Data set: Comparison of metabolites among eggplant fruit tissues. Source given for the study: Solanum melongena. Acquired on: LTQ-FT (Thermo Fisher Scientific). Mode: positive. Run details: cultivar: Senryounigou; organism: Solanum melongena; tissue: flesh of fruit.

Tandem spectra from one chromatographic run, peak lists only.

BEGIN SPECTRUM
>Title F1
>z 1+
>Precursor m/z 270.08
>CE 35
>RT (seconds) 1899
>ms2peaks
107.13 Th / 10
118.09 Th / 5
136.17 Th / 4
137.04 Th / 4
199.17 Th / 2
213.15 Th / 46
214.25 Th / 6
237.12 Th / 44
238.19 Th / 8
241.19 Th / 5
253.00 Th / 9
254.09 Th / 100
255.10 Th / 12
256.09 Th / 3
END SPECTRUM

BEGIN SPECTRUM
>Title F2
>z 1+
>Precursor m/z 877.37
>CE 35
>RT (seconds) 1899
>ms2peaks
397.37 Th / 2
609.32 Th / 100
END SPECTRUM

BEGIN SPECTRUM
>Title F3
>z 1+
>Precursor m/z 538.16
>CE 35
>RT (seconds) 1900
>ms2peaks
269.09 Th / 100
270.09 Th / 2
END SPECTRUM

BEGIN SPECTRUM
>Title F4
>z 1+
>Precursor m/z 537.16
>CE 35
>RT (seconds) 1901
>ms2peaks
269.17 Th / 100
END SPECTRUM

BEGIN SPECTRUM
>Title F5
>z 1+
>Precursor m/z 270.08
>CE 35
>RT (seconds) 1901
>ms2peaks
107.10 Th / 8
117.96 Th / 5
135.99 Th / 5
137.09 Th / 3
163.15 Th / 3
213.19 Th / 34
214.17 Th / 6
226.24 Th / 2
237.19 Th / 38
238.24 Th / 7
241.24 Th / 4
253.19 Th / 11
254.08 Th / 100
255.14 Th / 22
END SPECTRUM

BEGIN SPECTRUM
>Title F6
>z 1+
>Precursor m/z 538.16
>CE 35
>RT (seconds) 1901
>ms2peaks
269.13 Th / 100
END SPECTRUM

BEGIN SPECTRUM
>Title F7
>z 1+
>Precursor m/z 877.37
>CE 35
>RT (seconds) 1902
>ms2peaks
397.31 Th / 3
609.36 Th / 100
END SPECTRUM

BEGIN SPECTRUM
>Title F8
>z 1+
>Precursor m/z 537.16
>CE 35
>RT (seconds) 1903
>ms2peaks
269.17 Th / 100
END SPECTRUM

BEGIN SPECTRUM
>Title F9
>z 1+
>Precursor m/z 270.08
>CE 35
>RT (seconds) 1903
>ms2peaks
106.98 Th / 11
118.08 Th / 5
136.09 Th / 4
137.19 Th / 5
163.24 Th / 4
195.21 Th / 3
213.21 Th / 42
214.27 Th / 6
237.18 Th / 46
238.27 Th / 7
241.22 Th / 7
253.27 Th / 16
254.14 Th / 100
255.22 Th / 23
END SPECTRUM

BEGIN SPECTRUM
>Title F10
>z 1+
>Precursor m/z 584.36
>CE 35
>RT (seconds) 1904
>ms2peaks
280.35 Th / 3
298.39 Th / 3
316.30 Th / 100
END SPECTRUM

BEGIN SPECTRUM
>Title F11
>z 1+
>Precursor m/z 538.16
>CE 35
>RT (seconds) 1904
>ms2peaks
269.12 Th / 100
270.15 Th / 4
END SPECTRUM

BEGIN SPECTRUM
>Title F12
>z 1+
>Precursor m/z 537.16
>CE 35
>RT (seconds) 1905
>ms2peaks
269.15 Th / 100
END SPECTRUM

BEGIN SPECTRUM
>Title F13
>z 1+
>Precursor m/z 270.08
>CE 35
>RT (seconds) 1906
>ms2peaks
107.11 Th / 11
118.12 Th / 3
136.11 Th / 3
137.11 Th / 4
162.98 Th / 4
213.26 Th / 31
214.28 Th / 7
237.20 Th / 39
238.21 Th / 8
241.22 Th / 8
252.98 Th / 11
254.08 Th / 100
255.13 Th / 12
END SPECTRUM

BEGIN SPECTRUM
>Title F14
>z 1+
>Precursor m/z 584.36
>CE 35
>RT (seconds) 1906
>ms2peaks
280.42 Th / 2
298.46 Th / 2
316.36 Th / 100
END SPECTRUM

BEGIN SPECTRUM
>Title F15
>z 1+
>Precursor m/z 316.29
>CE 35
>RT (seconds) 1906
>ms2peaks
109.08 Th / 2
123.18 Th / 3
137.27 Th / 2
233.27 Th / 3
242.38 Th / 2
245.32 Th / 3
251.39 Th / 4
262.48 Th / 8
263.36 Th / 4
268.39 Th / 5
280.36 Th / 70
281.41 Th / 16
298.34 Th / 100
299.36 Th / 20
END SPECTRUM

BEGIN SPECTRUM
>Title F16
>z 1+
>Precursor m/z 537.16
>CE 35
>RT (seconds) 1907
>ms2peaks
269.14 Th / 100
END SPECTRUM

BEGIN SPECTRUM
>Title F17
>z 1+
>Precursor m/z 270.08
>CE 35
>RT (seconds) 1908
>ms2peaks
107.04 Th / 10
118.15 Th / 3
136.03 Th / 5
137.05 Th / 4
163.10 Th / 4
213.16 Th / 30
214.22 Th / 4
237.09 Th / 43
238.08 Th / 8
241.14 Th / 7
253.24 Th / 12
254.20 Th / 100
255.12 Th / 16
256.09 Th / 4
END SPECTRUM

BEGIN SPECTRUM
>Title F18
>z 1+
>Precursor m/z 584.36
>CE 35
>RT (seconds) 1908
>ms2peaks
280.33 Th / 3
298.36 Th / 2
316.30 Th / 100
END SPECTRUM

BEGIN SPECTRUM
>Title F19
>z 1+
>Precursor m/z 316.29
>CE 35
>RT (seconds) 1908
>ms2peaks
95.12 Th / 2
233.39 Th / 4
245.32 Th / 3
250.35 Th / 2
251.43 Th / 3
262.27 Th / 6
263.34 Th / 5
268.29 Th / 2
270.16 Th / 2
280.28 Th / 74
281.39 Th / 15
298.26 Th / 100
299.40 Th / 19
END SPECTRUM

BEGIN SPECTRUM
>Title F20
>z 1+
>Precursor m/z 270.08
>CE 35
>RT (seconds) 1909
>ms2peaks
107.11 Th / 12
118.04 Th / 6
136.07 Th / 4
137.14 Th / 3
163.11 Th / 3
213.14 Th / 35
214.12 Th / 4
237.09 Th / 36
238.14 Th / 8
241.20 Th / 5
253.26 Th / 12
254.12 Th / 100
255.20 Th / 15
END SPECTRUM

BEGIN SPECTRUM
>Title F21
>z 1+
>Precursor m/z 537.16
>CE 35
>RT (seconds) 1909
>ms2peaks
210.15 Th / 3
269.24 Th / 100
518.46 Th / 3
519.36 Th / 2
END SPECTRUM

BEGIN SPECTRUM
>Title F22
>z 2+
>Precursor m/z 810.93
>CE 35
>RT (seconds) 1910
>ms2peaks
666.10 Th / 19
680.08 Th / 61
681.14 Th / 11
722.67 Th / 16
736.64 Th / 100
737.53 Th / 23
788.20 Th / 15
793.25 Th / 8
794.05 Th / 6
1065.49 Th / 8
1164.63 Th / 21
1165.64 Th / 15
1221.70 Th / 10
1222.70 Th / 6
END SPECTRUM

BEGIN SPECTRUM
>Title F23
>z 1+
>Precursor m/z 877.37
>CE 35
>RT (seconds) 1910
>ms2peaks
609.26 Th / 100
END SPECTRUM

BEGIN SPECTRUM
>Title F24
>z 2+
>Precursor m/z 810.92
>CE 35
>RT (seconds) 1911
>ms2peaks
666.15 Th / 31
679.84 Th / 64
680.54 Th / 55
681.49 Th / 11
722.67 Th / 27
736.35 Th / 99
737.08 Th / 100
788.14 Th / 31
793.60 Th / 15
1065.51 Th / 14
1164.59 Th / 33
1165.60 Th / 20
1221.66 Th / 15
1222.59 Th / 12
END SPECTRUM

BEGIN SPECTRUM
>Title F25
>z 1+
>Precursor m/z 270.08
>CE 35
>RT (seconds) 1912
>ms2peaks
107.04 Th / 10
118.07 Th / 5
136.15 Th / 5
137.09 Th / 4
163.03 Th / 3
213.12 Th / 35
214.10 Th / 3
237.08 Th / 38
238.11 Th / 7
240.68 Th / 6
241.35 Th / 5
253.10 Th / 12
254.06 Th / 100
255.18 Th / 14
END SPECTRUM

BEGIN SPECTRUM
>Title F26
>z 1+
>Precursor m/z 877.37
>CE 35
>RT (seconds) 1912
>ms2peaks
397.30 Th / 3
609.40 Th / 100
802.09 Th / 2
END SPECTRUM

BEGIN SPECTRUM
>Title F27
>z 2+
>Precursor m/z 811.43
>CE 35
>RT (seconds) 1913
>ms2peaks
665.94 Th / 16
666.56 Th / 17
679.87 Th / 51
680.49 Th / 39
681.18 Th / 15
722.58 Th / 24
727.95 Th / 12
736.37 Th / 96
737.16 Th / 100
788.12 Th / 28
1065.55 Th / 15
1164.60 Th / 28
1165.57 Th / 18
1221.63 Th / 13
END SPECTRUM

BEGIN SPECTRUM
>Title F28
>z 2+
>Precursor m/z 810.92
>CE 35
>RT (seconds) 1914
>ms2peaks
666.08 Th / 28
680.12 Th / 100
681.10 Th / 20
722.68 Th / 33
727.80 Th / 15
736.39 Th / 86
737.07 Th / 90
788.28 Th / 26
793.61 Th / 18
1065.52 Th / 14
1164.66 Th / 32
1165.76 Th / 17
1221.56 Th / 11
1222.62 Th / 14
END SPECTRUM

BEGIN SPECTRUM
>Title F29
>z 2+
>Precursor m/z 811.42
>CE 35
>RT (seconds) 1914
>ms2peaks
666.11 Th / 13
679.80 Th / 36
680.55 Th / 38
722.60 Th / 17
736.66 Th / 100
737.59 Th / 19
788.17 Th / 16
789.10 Th / 5
793.27 Th / 7
1065.56 Th / 8
1164.56 Th / 17
1165.59 Th / 9
1221.67 Th / 8
1222.66 Th / 6
END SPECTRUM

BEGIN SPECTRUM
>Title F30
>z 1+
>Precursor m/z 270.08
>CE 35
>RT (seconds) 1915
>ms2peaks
107.10 Th / 17
118.09 Th / 5
136.00 Th / 7
137.07 Th / 8
163.14 Th / 4
164.66 Th / 2
213.14 Th / 37
214.17 Th / 7
237.05 Th / 41
238.15 Th / 7
241.29 Th / 6
253.38 Th / 15
254.09 Th / 100
255.13 Th / 23
END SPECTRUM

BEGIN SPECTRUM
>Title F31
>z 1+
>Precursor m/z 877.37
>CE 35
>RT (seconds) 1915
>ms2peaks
364.41 Th / 3
397.36 Th / 4
577.24 Th / 2
609.38 Th / 100
648.51 Th / 2
682.86 Th / 3
730.54 Th / 2
745.45 Th / 4
781.45 Th / 3
808.33 Th / 6
860.58 Th / 6
END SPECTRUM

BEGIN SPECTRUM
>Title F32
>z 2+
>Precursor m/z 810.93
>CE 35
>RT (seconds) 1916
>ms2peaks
666.02 Th / 27
679.83 Th / 58
680.55 Th / 66
681.40 Th / 13
722.55 Th / 19
727.73 Th / 15
736.37 Th / 100
737.23 Th / 97
788.09 Th / 25
793.65 Th / 14
1065.60 Th / 14
1164.60 Th / 37
1165.64 Th / 13
1221.63 Th / 21
END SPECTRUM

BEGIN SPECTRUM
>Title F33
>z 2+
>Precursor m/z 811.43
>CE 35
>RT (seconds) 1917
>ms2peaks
665.82 Th / 8
666.57 Th / 9
680.09 Th / 55
681.05 Th / 14
722.66 Th / 14
736.65 Th / 100
737.68 Th / 20
788.11 Th / 16
793.11 Th / 10
794.12 Th / 7
1065.51 Th / 8
1066.54 Th / 6
1164.55 Th / 18
1165.56 Th / 11
END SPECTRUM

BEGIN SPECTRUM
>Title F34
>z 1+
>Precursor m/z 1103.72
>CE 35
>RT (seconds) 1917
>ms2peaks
485.43 Th / 15
486.33 Th / 14
607.36 Th / 8
647.28 Th / 21
648.32 Th / 8
665.31 Th / 100
666.42 Th / 36
667.34 Th / 13
892.34 Th / 10
893.43 Th / 9
1043.48 Th / 41
1044.42 Th / 23
1083.67 Th / 22
1084.67 Th / 9
END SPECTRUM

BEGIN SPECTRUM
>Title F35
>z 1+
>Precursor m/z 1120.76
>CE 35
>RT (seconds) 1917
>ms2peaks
647.42 Th / 8
648.25 Th / 11
665.36 Th / 36
666.26 Th / 60
666.94 Th / 9
892.35 Th / 14
893.51 Th / 18
1044.55 Th / 24
1084.59 Th / 18
1088.57 Th / 7
1089.96 Th / 9
1101.80 Th / 27
1102.64 Th / 100
1103.52 Th / 21
END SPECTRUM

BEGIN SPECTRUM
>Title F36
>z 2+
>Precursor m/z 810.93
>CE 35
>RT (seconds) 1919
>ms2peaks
666.09 Th / 16
680.10 Th / 51
680.99 Th / 10
722.72 Th / 20
727.65 Th / 5
736.61 Th / 100
737.57 Th / 18
788.15 Th / 17
793.19 Th / 5
1065.55 Th / 7
1164.65 Th / 16
1165.61 Th / 11
1221.55 Th / 9
1222.66 Th / 6
END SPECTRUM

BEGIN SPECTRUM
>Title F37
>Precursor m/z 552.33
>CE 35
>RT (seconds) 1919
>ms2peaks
184.09 Th / 39
185.21 Th / 2
324.30 Th / 28
325.30 Th / 6
434.32 Th / 46
495.47 Th / 3
498.51 Th / 2
499.92 Th / 3
516.37 Th / 32
518.29 Th / 56
519.31 Th / 5
534.38 Th / 100
535.28 Th / 7
END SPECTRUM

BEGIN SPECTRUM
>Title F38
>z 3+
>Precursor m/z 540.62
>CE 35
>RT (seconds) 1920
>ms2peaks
456.29 Th / 5
482.13 Th / 3
491.48 Th / 21
497.96 Th / 9
509.79 Th / 12
524.77 Th / 3
525.63 Th / 4
526.26 Th / 4
583.17 Th / 4
679.87 Th / 6
680.61 Th / 7
736.41 Th / 95
737.15 Th / 100
738.55 Th / 3
END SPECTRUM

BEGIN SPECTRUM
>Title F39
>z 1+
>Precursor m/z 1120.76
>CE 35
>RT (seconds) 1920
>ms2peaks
648.44 Th / 9
665.33 Th / 49
666.40 Th / 60
892.57 Th / 7
893.44 Th / 23
991.23 Th / 7
1043.79 Th / 6
1044.62 Th / 30
1045.58 Th / 13
1084.65 Th / 25
1085.62 Th / 8
1101.74 Th / 24
1102.54 Th / 100
1103.63 Th / 8
END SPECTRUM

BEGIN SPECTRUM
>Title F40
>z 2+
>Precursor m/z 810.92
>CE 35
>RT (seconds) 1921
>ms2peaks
666.06 Th / 14
680.16 Th / 63
681.06 Th / 12
722.36 Th / 9
723.10 Th / 11
736.64 Th / 100
737.60 Th / 20
788.12 Th / 13
1065.53 Th / 10
1164.56 Th / 20
1165.55 Th / 11
1166.53 Th / 6
1221.60 Th / 10
1222.63 Th / 6
END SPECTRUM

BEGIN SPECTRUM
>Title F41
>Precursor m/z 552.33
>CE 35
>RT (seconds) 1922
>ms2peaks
184.16 Th / 45
185.28 Th / 2
210.12 Th / 2
211.27 Th / 2
324.30 Th / 21
325.38 Th / 5
434.30 Th / 42
452.40 Th / 5
498.18 Th / 3
516.36 Th / 44
518.44 Th / 55
519.57 Th / 2
534.34 Th / 100
535.39 Th / 4
END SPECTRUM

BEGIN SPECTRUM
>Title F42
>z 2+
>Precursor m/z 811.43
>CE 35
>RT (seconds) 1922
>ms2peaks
666.09 Th / 18
680.08 Th / 45
681.02 Th / 12
722.75 Th / 13
727.80 Th / 5
736.70 Th / 100
737.55 Th / 11
788.11 Th / 14
994.52 Th / 6
1065.52 Th / 10
1164.55 Th / 15
1165.57 Th / 11
1221.58 Th / 6
1222.66 Th / 5
END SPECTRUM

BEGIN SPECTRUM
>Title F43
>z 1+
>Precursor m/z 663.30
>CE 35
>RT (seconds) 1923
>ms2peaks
273.26 Th / 6
281.14 Th / 8
283.41 Th / 3
291.34 Th / 11
309.23 Th / 3
417.36 Th / 9
423.04 Th / 3
435.34 Th / 33
453.24 Th / 100
471.13 Th / 74
553.63 Th / 3
627.18 Th / 6
644.20 Th / 3
645.24 Th / 16
END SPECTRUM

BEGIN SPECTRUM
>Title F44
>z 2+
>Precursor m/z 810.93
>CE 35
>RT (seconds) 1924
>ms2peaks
666.04 Th / 34
680.07 Th / 100
681.03 Th / 23
722.67 Th / 24
723.52 Th / 13
727.77 Th / 11
736.39 Th / 92
737.09 Th / 99
788.70 Th / 22
793.19 Th / 15
1065.47 Th / 13
1164.50 Th / 32
1165.55 Th / 17
1221.69 Th / 14
END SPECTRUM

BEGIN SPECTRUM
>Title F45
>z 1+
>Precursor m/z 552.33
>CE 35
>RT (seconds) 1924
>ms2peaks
184.17 Th / 36
324.31 Th / 29
325.33 Th / 7
434.26 Th / 47
438.70 Th / 3
494.98 Th / 6
498.53 Th / 3
500.15 Th / 5
516.45 Th / 35
517.66 Th / 5
518.33 Th / 42
519.19 Th / 4
534.39 Th / 100
535.49 Th / 6
END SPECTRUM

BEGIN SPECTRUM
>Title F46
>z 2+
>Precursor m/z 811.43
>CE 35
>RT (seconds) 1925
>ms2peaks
666.13 Th / 15
679.84 Th / 32
680.52 Th / 32
681.48 Th / 6
722.64 Th / 12
736.62 Th / 100
737.57 Th / 20
788.08 Th / 17
789.12 Th / 6
793.69 Th / 6
1065.62 Th / 9
1164.57 Th / 18
1165.61 Th / 12
1221.61 Th / 8
END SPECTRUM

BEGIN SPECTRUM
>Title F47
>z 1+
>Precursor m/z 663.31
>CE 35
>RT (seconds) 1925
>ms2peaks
273.60 Th / 3
291.37 Th / 10
407.36 Th / 3
417.45 Th / 8
435.30 Th / 26
453.20 Th / 100
471.00 Th / 53
627.30 Th / 3
645.11 Th / 12
646.28 Th / 2
END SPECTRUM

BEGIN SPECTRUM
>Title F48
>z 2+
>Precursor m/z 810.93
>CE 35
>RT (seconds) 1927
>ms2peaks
666.14 Th / 19
680.07 Th / 53
681.12 Th / 13
722.37 Th / 8
723.00 Th / 8
736.68 Th / 100
737.60 Th / 20
788.11 Th / 14
793.28 Th / 9
1065.53 Th / 7
1164.58 Th / 20
1165.60 Th / 13
1221.63 Th / 10
1222.72 Th / 6
END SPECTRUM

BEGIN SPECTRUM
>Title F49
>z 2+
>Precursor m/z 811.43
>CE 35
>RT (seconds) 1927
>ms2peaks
665.85 Th / 8
666.66 Th / 11
680.16 Th / 55
681.01 Th / 15
722.67 Th / 16
736.63 Th / 100
737.41 Th / 21
787.93 Th / 13
788.64 Th / 10
793.08 Th / 7
1065.45 Th / 9
1164.55 Th / 21
1165.57 Th / 11
1221.72 Th / 8
END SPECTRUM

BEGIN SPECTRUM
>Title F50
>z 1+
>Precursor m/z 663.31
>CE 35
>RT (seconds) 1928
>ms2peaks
273.29 Th / 3
291.31 Th / 14
391.44 Th / 2
417.38 Th / 7
427.20 Th / 3
435.31 Th / 14
453.22 Th / 100
471.02 Th / 58
626.94 Th / 4
645.08 Th / 8
END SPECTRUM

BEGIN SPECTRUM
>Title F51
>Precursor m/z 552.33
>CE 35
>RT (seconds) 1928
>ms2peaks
183.31 Th / 7
184.12 Th / 39
210.33 Th / 17
211.24 Th / 9
324.29 Th / 93
325.31 Th / 15
434.33 Th / 38
439.04 Th / 9
495.19 Th / 16
516.37 Th / 39
517.81 Th / 12
518.48 Th / 36
534.28 Th / 100
535.51 Th / 13
END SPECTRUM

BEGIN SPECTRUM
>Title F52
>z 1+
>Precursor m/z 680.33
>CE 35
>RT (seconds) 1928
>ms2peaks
419.32 Th / 43
437.19 Th / 69
438.42 Th / 37
452.76 Th / 12
453.37 Th / 61
455.20 Th / 42
469.25 Th / 59
470.52 Th / 64
471.19 Th / 86
487.00 Th / 84
488.19 Th / 18
645.06 Th / 63
661.31 Th / 26
662.74 Th / 100
END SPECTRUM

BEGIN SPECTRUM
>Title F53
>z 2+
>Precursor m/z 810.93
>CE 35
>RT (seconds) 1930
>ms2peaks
666.15 Th / 16
679.83 Th / 41
680.55 Th / 36
722.69 Th / 14
727.69 Th / 7
736.60 Th / 100
737.43 Th / 21
787.84 Th / 10
788.65 Th / 13
793.66 Th / 9
1065.54 Th / 8
1164.62 Th / 18
1165.64 Th / 11
1221.59 Th / 7
END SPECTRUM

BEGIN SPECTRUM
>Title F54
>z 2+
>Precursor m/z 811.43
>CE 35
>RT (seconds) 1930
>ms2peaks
665.89 Th / 10
666.62 Th / 8
680.13 Th / 62
681.10 Th / 12
722.60 Th / 16
736.66 Th / 100
737.56 Th / 21
788.07 Th / 11
788.85 Th / 8
793.22 Th / 7
1164.62 Th / 19
1165.59 Th / 11
1221.54 Th / 8
1222.64 Th / 7
END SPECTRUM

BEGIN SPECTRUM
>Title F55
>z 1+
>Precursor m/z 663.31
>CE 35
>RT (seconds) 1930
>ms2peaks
273.38 Th / 5
281.18 Th / 2
291.27 Th / 14
309.27 Th / 3
417.38 Th / 8
435.24 Th / 21
453.31 Th / 100
469.97 Th / 3
471.08 Th / 51
627.16 Th / 4
645.09 Th / 10
646.58 Th / 2
END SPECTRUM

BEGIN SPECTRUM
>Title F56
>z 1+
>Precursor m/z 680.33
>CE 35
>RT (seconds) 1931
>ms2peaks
419.22 Th / 29
420.27 Th / 18
437.22 Th / 52
453.18 Th / 85
455.24 Th / 53
469.43 Th / 62
470.42 Th / 29
471.17 Th / 100
486.98 Th / 50
645.06 Th / 28
647.42 Th / 13
661.18 Th / 20
662.34 Th / 55
663.08 Th / 62
END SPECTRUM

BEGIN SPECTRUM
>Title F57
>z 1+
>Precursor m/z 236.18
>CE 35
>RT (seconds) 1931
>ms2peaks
86.08 Th / 100
87.06 Th / 7
END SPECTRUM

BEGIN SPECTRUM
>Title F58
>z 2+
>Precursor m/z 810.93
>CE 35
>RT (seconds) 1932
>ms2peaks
666.11 Th / 30
680.13 Th / 100
681.10 Th / 19
722.62 Th / 22
723.53 Th / 10
736.39 Th / 93
737.07 Th / 92
788.57 Th / 19
793.65 Th / 12
1065.51 Th / 14
1164.56 Th / 30
1165.52 Th / 21
1221.64 Th / 15
1222.67 Th / 10
END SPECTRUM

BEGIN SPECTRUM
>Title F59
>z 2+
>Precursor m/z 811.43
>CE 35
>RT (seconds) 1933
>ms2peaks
666.08 Th / 27
680.12 Th / 87
681.05 Th / 23
722.73 Th / 28
736.44 Th / 89
737.09 Th / 100
787.90 Th / 16
788.57 Th / 20
793.82 Th / 11
1065.54 Th / 16
1066.58 Th / 8
1164.54 Th / 28
1165.58 Th / 22
1221.71 Th / 12
END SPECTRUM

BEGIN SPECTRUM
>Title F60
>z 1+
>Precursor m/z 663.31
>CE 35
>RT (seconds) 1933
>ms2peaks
273.24 Th / 2
281.18 Th / 2
291.24 Th / 12
309.21 Th / 3
417.32 Th / 9
435.22 Th / 23
453.20 Th / 100
471.05 Th / 57
627.28 Th / 6
645.01 Th / 7
END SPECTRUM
